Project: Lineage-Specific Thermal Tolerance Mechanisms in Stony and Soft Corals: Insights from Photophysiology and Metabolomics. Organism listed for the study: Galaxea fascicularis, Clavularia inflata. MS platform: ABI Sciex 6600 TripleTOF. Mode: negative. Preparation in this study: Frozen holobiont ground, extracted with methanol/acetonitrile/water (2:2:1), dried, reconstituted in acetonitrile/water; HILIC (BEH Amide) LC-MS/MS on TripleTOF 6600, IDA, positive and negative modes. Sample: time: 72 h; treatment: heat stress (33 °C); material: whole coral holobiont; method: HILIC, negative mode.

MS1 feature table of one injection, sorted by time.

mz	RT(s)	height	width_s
594.246	313	3.2e3	2
517.258	313	2.8e3	4
697.454	313	2.3e3	3
428.283	313	2.2e3	4
659.330	313	2.0e3	4
598.388	313	2.0e3	3
388.181	313	1.8e3	5
372.184	313	1.7e3	4
335.088	313	1.7e3	6
572.299	313	1.7e3	4
442.297	313	1.5e3	5
402.196	313	6.6e3	4
357.247	313	2.4e3	4
304.112	313	2.2e3	4
295.115	313	2.1e3	7
241.012	313	1.7e3	4
513.261	313	1.5e3	4
428.138	314	3.9e3	4
543.344	314	2.2e3	5
581.299	314	1.6e3	4
529.330	314	1.5e3	4
491.133	314	7.1e3	4
344.180	314	2.9e3	4
548.239	314	1.7e3	3
406.996	314	1.5e3	2
402.084	314	1.4e3	6
256.092	315	2.8e3	2
116.929	316	6.2e3	52
430.227	316	3.0e3	4
172.957	316	2.6e3	7
194.904	316	6.7e3	4
462.086	316	5.0e3	3
154.946	316	2.1e3	7
429.229	316	1.7e3	6
415.117	317	2.2e4	4
618.274	317	1.4e3	4
489.168	318	2.4e4	2
597.209	318	1.6e4	2
226.071	318	8.9e3	3
344.005	318	8.3e3	2
